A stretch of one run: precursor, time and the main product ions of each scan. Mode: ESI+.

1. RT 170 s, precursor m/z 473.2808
84.081 : 2; 86.097 : 72; 88.040 : 1; 110.022 : 3;
111.029 : 3; 120.081 : 4; 129.102 : 3; 132.102 : 3;
141.103 : 3; 156.102 : 2; 166.086 : 2; 183.113 : 3;
183.150 : 23; 199.181 : 6; 200.139 : 2; 201.124 : 43;
206.115 : 4; 211.145 : 7; 217.134 : 3; 227.176 : 2;
229.119 : 26; 229.154 : 5; 245.130 : 3; 245.186 : 20;
246.148 : 2; 263.139 : 100; 342.203 : 2; 414.226 : 1

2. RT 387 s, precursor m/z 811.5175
79.005 : 4; 80.036 : 3; 216.965 : 4; 285.057 : 5;
318.062 : 5; 321.249 : 4; 569.293 : 18; 583.309 : 13;
779.004 : 4; 811.518 : 100

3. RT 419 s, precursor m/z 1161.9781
91.127 : 6; 199.210 : 5; 243.932 : 5; 263.246 : 5;
320.321 : 5; 332.682 : 7; 591.478 : 46; 592.487 : 25;
593.477 : 100; 611.476 : 6; 860.577 : 6

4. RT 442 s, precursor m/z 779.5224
91.908 : 5; 114.037 : 5; 179.043 : 9; 184.005 : 8;
209.053 : 7; 216.032 : 4; 219.044 : 6; 241.026 : 42;
256.853 : 5; 281.056 : 7; 523.279 : 10; 537.297 : 7;
757.313 : 6; 779.522 : 100

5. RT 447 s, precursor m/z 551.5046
81.070 : 35; 83.086 : 26; 85.101 : 15; 95.086 : 60;
97.101 : 26; 109.101 : 32; 111.117 : 11; 121.019 : 6;
123.117 : 15; 137.132 : 8; 299.351 : 9; 384.981 : 7;
398.790 : 7; 427.104 : 7; 551.509 : 100

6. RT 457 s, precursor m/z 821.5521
107.939 : 3; 198.975 : 33; 262.199 : 3; 272.923 : 3;
299.257 : 4; 441.178 : 4; 483.292 : 18; 511.322 : 10;
731.621 : 4; 753.562 : 100

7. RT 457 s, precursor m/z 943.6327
173.877 : 5; 198.975 : 16; 265.759 : 6; 278.715 : 5;
347.099 : 6; 645.345 : 14; 646.069 : 6; 673.376 : 25;
686.478 : 6; 701.403 : 8; 739.451 : 8; 839.200 : 8;
943.631 : 100

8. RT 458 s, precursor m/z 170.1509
111.117 : 19; 128.144 : 100; 170.154 : 84

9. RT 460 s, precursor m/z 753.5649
82.903 : 3; 85.029 : 5; 95.086 : 3; 97.029 : 2;
109.101 : 3; 111.118 : 3; 127.039 : 3; 161.803 : 3;
176.993 : 4; 198.975 : 100; 216.985 : 8; 230.277 : 3;
423.186 : 3; 475.247 : 5; 483.293 : 11; 511.323 : 6;
538.492 : 8; 630.260 : 3; 687.571 : 3

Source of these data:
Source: Bacillus subtilis
Acquired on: Q Exactive
Study: Bacillus-Fungus interaction IV
Tags: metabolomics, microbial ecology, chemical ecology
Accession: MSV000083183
